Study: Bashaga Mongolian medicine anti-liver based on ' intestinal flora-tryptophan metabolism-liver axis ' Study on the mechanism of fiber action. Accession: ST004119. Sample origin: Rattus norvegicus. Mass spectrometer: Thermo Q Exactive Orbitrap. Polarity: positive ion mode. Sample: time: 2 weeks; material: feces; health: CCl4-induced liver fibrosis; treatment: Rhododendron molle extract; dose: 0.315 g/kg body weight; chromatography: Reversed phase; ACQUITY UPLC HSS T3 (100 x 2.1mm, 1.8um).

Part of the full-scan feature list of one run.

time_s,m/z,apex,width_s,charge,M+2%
11,111.9687,1.6e6,17,-,-
13,146.9815,1.8e5,61,-,-
15,139.9879,4.8e5,56,-,-
30,100.9320,3.7e5,20,-,-
30,159.9622,2.1e5,52,-,-
39,427.3570,8.4e5,9,1,-
39,411.3620,4.7e5,9,-,-
39,409.3462,3.8e5,9,-,-
39,265.2524,2.5e5,9,-,-
50,176.9593,1.3e6,67,-,-
58,140.9513,1.2e6,13,-,-
58,131.9299,9.9e5,67,-,-
58,139.9822,4.7e5,22,-,-
61,141.9528,3.9e5,62,-,-
65,141.9537,4.4e5,11,-,-
67,163.0199,2.8e5,10,-,-
67,121.9935,1.9e5,17,-,-
69,145.0094,8.1e5,12,-,-
69,271.9161,4.2e5,13,-,-
69,156.0505,3.8e5,8,-,-
69,245.9545,2.9e5,10,-,-
69,151.0415,2.7e5,10,-,-
69,168.0255,1.9e5,17,-,-
71,102.9706,2.5e6,10,-,-
71,169.0458,2.5e6,10,-,-
71,287.9590,2.1e6,8,-,-
71,288.9553,2.0e6,8,1,-
71,156.0141,2.0e6,10,-,-
71,257.9769,1.8e6,8,-,-
71,239.9665,1.8e6,8,-,-
71,248.9003,1.7e6,10,-,-
71,402.9353,1.7e6,8,1,-
71,263.0096,1.7e6,10,1,23
71,401.9395,1.6e6,8,-,-
71,222.9786,1.6e6,8,-,-
71,258.9896,1.6e6,10,1,29
71,235.9735,1.6e6,10,-,-
71,240.9528,1.5e6,8,-,-
71,123.0141,1.5e6,10,-,-
71,141.0509,1.5e6,8,-,-
71,304.9686,1.5e6,8,-,-
71,142.0350,1.5e6,10,-,-
71,147.0251,1.4e6,10,-,-
71,114.9879,1.3e6,10,-,-
71,221.9306,1.2e6,15,1,-
71,372.9437,1.1e6,6,-,-
71,302.9358,1.1e6,6,-,-
71,149.0294,1.1e6,10,-,-
71,261.0052,1.1e6,8,-,-
71,272.9026,1.1e6,10,1,-
71,214.9120,1.1e6,10,-,-
71,416.9155,1.0e6,6,-,-
71,230.8898,1.0e6,10,-,-
71,258.9633,9.8e5,8,-,-
71,245.9946,9.6e5,8,-,-
71,204.9280,9.6e5,10,-,-
71,124.0413,9.6e5,8,-,-
71,300.8974,9.4e5,10,-,-
71,183.9630,8.8e5,8,-,-
71,270.9449,8.8e5,6,-,-
71,149.9529,8.7e5,10,-,-
71,468.9132,8.3e5,6,-,-
71,386.8836,8.1e5,8,-,-
71,284.9252,7.8e5,6,-,-
71,242.9505,7.5e5,8,-,-
71,214.9176,7.5e5,8,-,-
71,112.1124,7.4e5,17,-,-
71,162.9937,7.4e5,8,-,-
71,267.0129,7.4e5,8,-,-
71,330.9308,7.1e5,8,-,-
71,204.9681,6.5e5,6,-,-
71,260.0099,6.5e5,8,-,-
71,253.9432,6.4e5,10,-,-
71,290.9133,6.0e5,10,-,-
71,120.9809,5.9e5,8,-,-
71,305.9698,5.9e5,6,-,-
71,174.0248,5.7e5,10,-,-
71,160.0454,5.5e5,8,-,-
71,227.9442,5.2e5,13,-,-
71,385.8747,5.1e5,8,-,-
71,348.9411,4.9e5,8,-,-
71,214.0045,4.7e5,8,-,-
71,236.9744,4.7e5,10,-,-
71,296.9651,4.5e5,8,-,-
71,251.9510,4.5e5,10,-,-
71,167.0127,4.3e5,10,-,-
71,151.9496,4.3e5,10,-,-
71,272.9418,4.1e5,10,-,-
71,306.9661,4.0e5,8,-,-
71,332.9635,4.0e5,6,-,-
71,233.9406,3.7e5,10,-,-
71,362.8805,3.6e5,10,-,-
71,171.0433,3.4e5,10,-,-
71,153.9485,3.4e5,10,-,-
71,266.9110,3.4e5,10,-,-
71,222.9383,3.3e5,15,-,-
71,145.0346,3.3e5,8,-,-
71,259.9642,3.2e5,8,-,-
71,143.0485,3.0e5,8,-,-
71,130.0118,2.8e5,8,-,-
